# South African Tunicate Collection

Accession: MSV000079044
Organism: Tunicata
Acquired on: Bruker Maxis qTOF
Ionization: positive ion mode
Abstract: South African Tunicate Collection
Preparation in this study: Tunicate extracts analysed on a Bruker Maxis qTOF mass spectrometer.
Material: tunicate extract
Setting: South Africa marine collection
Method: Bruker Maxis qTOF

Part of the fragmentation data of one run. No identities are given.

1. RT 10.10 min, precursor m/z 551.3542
m/z (Th)	Intensity
137.0584	4
139.0753	14
161.0576	5
167.0713	10
179.0719	7
185.0826	4
189.0511	5
207.0647	8
225.0767	5
229.1490	4
265.0722	4
379.2136	5
437.2153	4
489.3263	7
491.3351	5
548.3710	4
549.3401	52
551.3542	100

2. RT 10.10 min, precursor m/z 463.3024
m/z (Th)	Intensity
111.0358	4
171.0305	3
184.0722	3
223.2120	3
325.2780	5
351.1732	3
428.3762	4
461.3381	2
463.3053	100

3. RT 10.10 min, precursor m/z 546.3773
m/z (Th)	Intensity
95.0910	13
133.0664	13
139.1169	14
157.0893	13
167.0717	20
180.1055	13
183.0673	30
197.0831	16
207.0675	43
225.0751	29
281.1436	19
370.1148	14
375.2133	14
388.2416	15
434.2572	17
437.2127	14
544.3646	16
546.3766	100

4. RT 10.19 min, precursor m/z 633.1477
m/z (Th)	Intensity
95.9209	9
223.0690	8
224.0672	14
248.1287	11
267.0037	8
293.1697	33
299.0692	11
357.0680	22
365.1924	7
371.0990	10
372.0981	11
375.0910	15
447.1149	10
452.4008	9
491.3158	8
522.7413	9
631.3960	32
633.1509	100

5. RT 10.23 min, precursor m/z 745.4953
m/z (Th)	Intensity
168.0757	9
184.0736	100
267.1677	11
277.1598	9
323.1089	9
379.2171	11
509.3612	9
513.3419	9
551.3710	15
563.5391	12
573.3259	8
685.4759	26
741.5833	9
742.5932	8
743.4038	8
743.5726	22
743.6049	8
745.4956	43

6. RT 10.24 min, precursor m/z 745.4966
m/z (Th)	Intensity
184.0737	100
185.0730	15
186.1281	13
277.1552	12
299.7368	8
379.2689	11
407.3016	8
466.2977	9
491.3433	12
526.2620	8
551.3441	8
563.5399	15
564.5353	8
685.4807	12
742.5735	9
742.5839	10
743.5908	14
745.4926	37

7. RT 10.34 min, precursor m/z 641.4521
m/z (Th)	Intensity
207.1405	22
233.1357	20
234.1502	20
235.1488	29
262.1432	37
280.1508	42
293.1712	23
317.1833	28
330.1848	22
333.1670	25
340.1752	34
474.2894	27
477.3144	94
584.3853	28
586.4072	19
638.5371	19
639.4535	37
641.4514	100

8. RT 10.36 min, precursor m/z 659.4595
m/z (Th)	Intensity
184.0748	9
233.0795	7
269.1479	17
273.1139	9
305.1526	8
333.1452	18
334.1273	10
353.2109	9
357.2523	16
381.2703	11
417.2744	15
418.2682	11
419.2530	10
547.3347	10
599.4394	16
600.4318	10
657.4600	8
659.4644	100

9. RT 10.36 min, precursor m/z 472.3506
m/z (Th)	Intensity
75.0006	6
97.0631	6
107.0487	8
125.0581	30
135.0442	17
153.0546	82
154.0585	12
158.9345	6
171.0655	100
172.0672	20
189.0723	9
197.0925	5
205.1901	5
228.1221	5
252.1270	7
283.1923	43
284.1928	7
395.3181	8

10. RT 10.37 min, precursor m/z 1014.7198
m/z (Th)	Intensity
477.3178	15
478.3219	6
558.3745	9
560.3929	100
561.3951	24
562.3975	8
563.3571	6
564.3630	4

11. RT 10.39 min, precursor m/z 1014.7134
m/z (Th)	Intensity
197.0839	7
236.1310	5
305.9981	5
477.3153	12
478.3186	10
500.3733	8
501.3706	5
555.4261	5
558.3737	13
559.3802	5
559.6290	6
560.3903	100
561.3957	37
562.3964	9
563.3542	10
564.3588	6
643.4769	5
659.4625	6

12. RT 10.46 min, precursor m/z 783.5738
m/z (Th)	Intensity
168.0779	4
184.0746	63
185.0811	7
301.1416	8
391.2833	48
392.2841	13
393.2975	89
394.3000	22
395.3051	5
413.2669	100
414.2688	32
415.2719	8
781.5909	7

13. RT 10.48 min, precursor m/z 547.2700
m/z (Th)	Intensity
174.1234	7
202.1231	23
203.1223	8
221.1122	8
248.1295	41
266.1401	67
378.2611	10
462.1999	10
473.1963	8
474.1952	7
477.2659	9
487.2234	9
487.2548	10
488.2184	12
504.2529	8
516.2529	18
517.2621	8
547.2686	100

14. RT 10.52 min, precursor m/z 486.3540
m/z (Th)	Intensity
174.1293	2
184.0720	3
185.0690	3
189.0263	2
202.1287	2
203.1127	2
209.0165	2
230.1184	3
248.1267	4
262.1095	4
266.1381	6
297.2062	2
374.2346	12
375.2339	3
391.2838	3
391.3517	3
484.3602	2
486.3556	100

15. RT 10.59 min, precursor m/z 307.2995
m/z (Th)	Intensity
92.0575	6
95.0829	5
97.0672	7
107.0903	5
153.1300	6
154.1261	7
181.1617	9
195.1720	5
206.1886	8
209.1918	12
262.2580	5
305.1584	9
305.2139	10
305.3030	35
307.3018	100

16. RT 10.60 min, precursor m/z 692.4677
m/z (Th)	Intensity
99.0427	11
182.0842	9
184.0814	22
193.0462	7
211.0287	7
211.0542	13
260.1704	7
274.1670	7
284.1459	15
390.2632	7
520.3255	11
521.3326	8
550.4960	8
632.4573	10
633.4572	8
689.5280	12
690.5169	10
692.4692	100

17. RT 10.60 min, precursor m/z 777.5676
m/z (Th)	Intensity
168.0814	10
169.0832	4
184.0742	100
185.0732	5
589.5569	8
590.5707	5
591.5493	5
592.5607	6
639.5210	5
774.6139	8
775.5993	6
775.6647	5
777.5707	63

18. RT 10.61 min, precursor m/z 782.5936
m/z (Th)	Intensity
168.0801	5
184.0740	100
185.0775	9
778.5747	8
779.5929	6
780.5850	25
782.5995	15

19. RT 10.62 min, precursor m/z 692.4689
m/z (Th)	Intensity
127.9230	7
182.0804	10
204.0603	6
211.0635	12
228.0899	8
307.1185	10
321.1725	7
325.0943	8
368.2881	9
419.2438	6
498.3329	12
520.3329	7
580.3467	7
632.4511	21
633.4651	6
689.5148	23
690.5172	10
692.4706	100

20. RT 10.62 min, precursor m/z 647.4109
m/z (Th)	Intensity
95.0115	8
152.0699	7
217.1182	9
219.1315	8
235.1337	14
263.1273	23
281.1362	9
307.2996	21
308.3080	21
311.1791	9
337.1059	11
587.3861	16
609.2798	7
630.6100	9
644.4225	10
644.4753	7
645.4916	17
647.4127	100

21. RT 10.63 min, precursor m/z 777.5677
m/z (Th)	Intensity
168.0780	18
184.0748	100
185.0758	8
277.1078	7
591.5612	9
773.6240	5
774.5433	6
775.5308	7
775.6053	8
777.5684	28

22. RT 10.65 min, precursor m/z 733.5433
m/z (Th)	Intensity
100.0852	6
135.1143	7
143.0690	9
184.0744	66
259.0578	9
325.2736	16
326.2787	11
339.2885	8
367.1593	8
405.1626	8
413.2732	11
466.2987	13
702.5523	11
703.5366	8
729.5826	8
731.4761	7
731.5495	9
733.5444	100

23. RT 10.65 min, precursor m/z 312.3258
m/z (Th)	Intensity
153.0490	5
191.1006	5
209.1217	9
237.1100	13
238.1272	6
251.2375	7
255.1195	6
297.1074	5
310.3037	7
312.3278	100

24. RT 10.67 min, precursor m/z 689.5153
m/z (Th)	Intensity
146.0990	6
184.0708	7
239.1378	4
324.2933	4
356.3433	4
362.2044	4
390.2568	4
450.2707	4
477.2775	7
525.2755	4
580.3144	4
660.4835	5
670.6500	6
686.5367	5
687.4879	10
687.5521	7
687.6685	6
689.5150	100

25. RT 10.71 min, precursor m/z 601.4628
m/z (Th)	Intensity
237.1201	6
258.1479	8
304.1421	5
322.1658	14
333.1731	10
337.1101	9
389.1909	4
421.2587	8
581.5075	5
598.5366	8
599.4009	7
599.5629	5
601.4653	100

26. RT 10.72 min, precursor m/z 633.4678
m/z (Th)	Intensity
145.1037	6
161.0941	5
166.0887	7
171.0660	5
184.0734	5
198.9788	8
269.1467	6
291.2658	7
294.2826	5
337.1086	5
381.2825	10
507.3293	7
586.5824	7
616.6019	12
617.5907	9
630.4708	8
631.4266	13
633.4703	100

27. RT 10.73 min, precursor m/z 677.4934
m/z (Th)	Intensity
99.0472	7
193.0870	15
217.2007	6
221.0809	6
237.0765	16
239.0920	14
251.0920	6
257.1036	6
279.0837	13
280.0897	7
338.3355	6
506.3221	6
617.4000	6
620.4109	6
674.4601	15
675.4615	14
675.6443	7
677.4937	100

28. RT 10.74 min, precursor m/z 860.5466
m/z (Th)	Intensity
184.0770	12
229.1213	14
314.1779	10
321.1334	13
332.1888	26
360.1878	16
378.1884	16
418.1834	13
434.2471	14
437.2168	10
477.3214	10
527.2863	11
591.3827	10
800.5229	24
801.5346	12
802.5290	12
858.5356	53
860.5472	100

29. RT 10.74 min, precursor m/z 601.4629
m/z (Th)	Intensity
146.0593	6
171.1173	7
211.1065	7
212.1746	5
226.2175	7
230.1597	6
276.1593	10
280.1556	5
280.2680	5
322.1667	10
434.2888	22
546.4213	9
598.5822	8
598.8828	5
599.5876	6
601.4639	100

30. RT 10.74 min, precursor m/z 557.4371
m/z (Th)	Intensity
213.0992	5
270.2784	6
283.2606	5
399.2983	4
554.5516	6
554.8712	5
555.3745	10
555.5505	11
557.4405	100

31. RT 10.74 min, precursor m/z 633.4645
m/z (Th)	Intensity
73.0244	5
184.0731	4
204.1601	6
215.0926	7
230.1127	4
263.0915	4
299.1525	5
325.3244	7
407.1772	4
409.1864	4
522.2998	4
577.4945	4
614.5847	4
630.4410	5
630.5541	4
631.3931	5
631.4346	11
633.4716	100

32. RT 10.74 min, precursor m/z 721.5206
m/z (Th)	Intensity
124.9971	4
184.0723	18
185.0744	9
258.1212	5
275.1259	8
361.2720	7
364.2708	5
403.2520	6
577.5536	5
583.5167	5
607.3349	8
659.4463	6
708.5236	7
716.3916	6
718.3762	4
718.5595	10
719.4733	23
721.5219	100

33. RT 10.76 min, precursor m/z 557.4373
m/z (Th)	Intensity
211.2219	5
214.0960	6
249.1590	5
270.2756	8
275.2807	6
281.2422	5
462.3925	6
554.3794	4
554.5472	17
555.3783	7
557.4408	100

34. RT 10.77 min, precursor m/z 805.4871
m/z (Th)	Intensity
104.1039	8
125.0004	14
163.1134	21
184.0740	100
415.1743	28
416.1797	12
471.2379	28
472.2394	12
527.3005	32
528.3080	14
581.2434	12
582.2419	15
637.3058	13
638.3073	10
693.3641	12
694.3666	14
731.4120	9
746.4985	10

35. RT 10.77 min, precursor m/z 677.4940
m/z (Th)	Intensity
193.0873	5
211.1034	4
221.0792	4
237.0736	11
239.0923	5
257.0998	5
259.1125	4
294.1386	6
335.2218	11
337.1047	5
354.3059	4
365.1358	5
421.2527	5
674.4622	23
674.5408	5
675.4578	10
675.6357	4
677.4952	100

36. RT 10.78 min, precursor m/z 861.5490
m/z (Th)	Intensity
149.0591	15
163.1116	17
219.1758	17
415.1750	100
416.1791	29
471.2384	95
472.2413	27
527.3007	86
528.3059	29
637.2979	30
638.3049	14
675.3554	23
693.3625	57
694.3621	26
731.4129	34
749.4241	68
750.4319	35
861.5546	17

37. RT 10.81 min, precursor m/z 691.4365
m/z (Th)	Intensity
161.0972	3
177.0907	4
205.0862	11
206.0907	3
223.0956	4
233.0811	7
251.0924	40
269.1043	4
325.1652	6
407.1663	4
519.2924	8
576.3592	4
579.3210	6
631.4194	10
632.4252	4
688.4731	12
689.4791	11
691.4402	100

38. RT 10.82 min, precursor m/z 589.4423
m/z (Th)	Intensity
121.0627	4
149.0586	3
165.0588	2
167.0690	8
193.0529	3
195.0658	8
213.0733	13
312.2693	2
367.1327	4
368.2013	3
421.2475	5
479.2635	9
481.2768	3
531.3801	3
533.3835	8
587.4126	3
587.4703	3
589.4446	100

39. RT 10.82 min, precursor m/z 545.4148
m/z (Th)	Intensity
109.0976	6
333.1621	3
467.7960	5
542.4258	4
543.3677	4
545.4178	100

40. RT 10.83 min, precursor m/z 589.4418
m/z (Th)	Intensity
149.0624	2
151.0443	3
156.0730	4
186.0788	3
193.0528	4
211.0605	4
211.0950	2
213.0778	7
307.1175	3
335.2225	3
349.1414	4
419.2422	4
423.2010	4
463.2983	2
479.2661	3
533.3846	2
587.4791	2
589.4460	100

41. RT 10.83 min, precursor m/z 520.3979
m/z (Th)	Intensity
119.0830	5
121.0635	5
173.0604	5
190.1221	5
191.1078	17
192.1087	6
209.1272	6
232.1290	9
250.1433	23
270.1281	5
278.1403	11
296.1494	6
397.2891	6
408.2740	9
502.9224	5
517.4236	5
518.3829	10
520.4000	100

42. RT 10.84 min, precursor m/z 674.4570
m/z (Th)	Intensity
119.0838	10
149.0928	19
166.0940	16
170.0958	10
194.1345	11
270.1065	10
293.1807	21
294.1332	17
295.1517	15
335.2155	17
421.2588	19
477.3199	19
573.4238	12
655.5151	16
672.4739	11
672.5426	28
672.6305	13
674.4601	100

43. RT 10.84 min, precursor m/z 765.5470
m/z (Th)	Intensity
165.0652	7
181.1589	9
184.0738	100
185.0793	9
258.1469	7
298.1627	7
306.1776	11
395.2370	8
430.2914	19
503.8193	7
577.5471	10
590.5096	8
708.4875	10
761.6030	8
762.5915	11
763.5077	7
763.6212	10
765.5483	67

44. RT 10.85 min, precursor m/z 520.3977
m/z (Th)	Intensity
133.1078	5
149.0962	15
190.1260	7
191.1057	12
204.1401	6
209.1225	6
232.1352	12
250.1434	29
271.1584	7
278.1384	9
279.1448	5
296.1529	8
329.1701	8
381.2919	5
504.4842	5
517.8179	5
518.3736	8
520.4004	100

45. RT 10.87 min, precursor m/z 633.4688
m/z (Th)	Intensity
112.0505	1
115.1133	1
126.0698	1
142.0622	5
155.0664	2
171.0612	2
200.1020	2
236.1017	1
243.1211	3
259.1175	2
435.2312	1
457.6968	1
507.3280	1
508.3417	1
588.6010	1
616.5927	2
631.4311	1
633.4713	100

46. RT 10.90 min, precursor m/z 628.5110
m/z (Th)	Intensity
165.0941	26
200.1066	17
287.1600	20
319.2300	18
359.2081	15
371.0932	14
381.2943	14
485.3492	68
486.3513	23
543.3743	24
599.4429	13
611.4886	36
612.4951	21
615.6052	21
625.5500	14
626.4445	21
626.5702	26
628.5152	100

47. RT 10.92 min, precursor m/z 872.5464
m/z (Th)	Intensity
145.1197	5
224.1101	5
308.1660	6
344.1845	11
354.1656	10
372.1799	14
390.1952	20
391.1951	8
640.3928	6
753.4811	7
761.4296	9
784.3850	5
812.5202	20
813.5463	11
815.5516	9
869.5844	12
870.5800	9
872.5474	100

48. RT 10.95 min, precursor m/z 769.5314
m/z (Th)	Intensity
184.0726	100
185.0814	12
225.0776	9
334.1690	9
343.1994	10
352.1719	11
361.2801	9
362.2335	11
389.1985	10
421.2567	8
486.3559	8
516.3481	12
605.4048	21
606.4047	9
765.5685	11
766.5732	18
767.5677	20
769.5334	69

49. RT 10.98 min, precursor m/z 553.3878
m/z (Th)	Intensity
275.8087	4
279.1647	4
502.3689	3
550.6217	5
551.2460	3
551.3743	5
551.5200	3
551.6207	3
553.3879	100

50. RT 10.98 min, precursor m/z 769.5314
m/z (Th)	Intensity
168.1041	6
179.0980	8
184.0744	100
421.2501	19
430.2890	7
477.3149	13
502.2983	6
533.3703	7
602.3777	7
602.4543	10
605.4020	10
681.2369	6
709.5124	9
710.5233	7
766.5726	9
767.5085	11
767.5685	11
769.5305	46

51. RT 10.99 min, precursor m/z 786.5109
m/z (Th)	Intensity
184.0736	14
254.1535	8
272.1655	5
282.1504	5
300.1595	16
301.1601	4
318.1722	9
328.1539	7
346.1661	32
347.1680	7
364.1758	7
554.3424	7
614.3666	8
666.4659	7
674.3858	6
726.4906	18
727.4957	6
786.5122	100

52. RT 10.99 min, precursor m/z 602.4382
m/z (Th)	Intensity
133.0644	4
161.0606	10
179.0701	10
189.0531	5
207.0670	22
225.0760	41
226.0798	6
281.1395	7
321.1295	6
378.1932	5
411.2708	5
433.2578	13
488.2984	5
490.3132	19
493.2773	7
545.3796	11
600.4216	25
602.4391	100

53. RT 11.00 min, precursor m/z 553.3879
m/z (Th)	Intensity
270.2804	5
282.2794	4
297.0858	3
300.2905	6
385.2013	3
386.2067	4
550.5416	3
550.6292	7
551.2714	2
551.3724	12
553.3886	100

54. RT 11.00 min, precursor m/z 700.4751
m/z (Th)	Intensity
246.1449	7
257.1378	6
261.1036	7
274.1470	10
292.1540	11
302.1407	12
320.1512	28
321.1521	6
339.2859	7
376.2081	6
528.3314	13
529.3288	8
563.5048	7
588.3517	13
640.4529	9
641.4604	12
698.6080	7
700.4774	100

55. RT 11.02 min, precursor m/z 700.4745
m/z (Th)	Intensity
229.1214	3
256.1331	11
274.1444	7
284.1281	4
292.1523	5
302.1401	11
320.1488	18
321.1504	7
417.2135	4
528.3318	15
529.3327	5
588.3455	4
640.4514	11
641.4565	7
642.4609	4
696.6066	4
697.6226	4
700.4762	100

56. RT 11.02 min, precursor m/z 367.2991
m/z (Th)	Intensity
107.0471	6
123.1150	8
157.1020	9
199.9630	5
253.2028	5
284.2983	7
286.2979	6
325.8052	6
333.2751	4
335.2492	6
365.1371	40
365.2323	6
365.3380	5
367.3005	100

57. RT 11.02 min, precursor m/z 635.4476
m/z (Th)	Intensity
200.1034	7
307.3254	7
310.3118	6
324.3230	7
346.3513	8
409.1896	10
411.2025	9
521.3074	10
523.3298	18
524.3162	9
586.5886	7
592.2733	8
616.6018	11
618.6110	12
632.4482	6
633.4387	58
633.4633	46
635.4500	100

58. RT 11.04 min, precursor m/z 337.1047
m/z (Th)	Intensity
256.2617	4
287.9216	6
303.3028	9
308.2969	4
321.3216	5
334.1700	4
334.2341	4
335.1336	5
335.1938	7
335.2608	6
337.1040	100

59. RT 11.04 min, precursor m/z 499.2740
m/z (Th)	Intensity
136.0663	22
165.9834	6
181.0503	19
199.0628	5
255.1211	20
367.3459	6
456.3168	7
496.3539	7
497.3723	9
499.2752	100

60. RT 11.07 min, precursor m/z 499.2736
m/z (Th)	Intensity
107.0495	10
109.0651	31
127.1458	5
135.0446	10
136.1187	6
137.0604	7
153.0568	20
181.0496	100
182.0519	8
199.0584	26
200.0674	5
244.8314	6
255.1239	69
256.1266	9
257.1258	5
497.2387	6
497.3633	8
499.2755	40
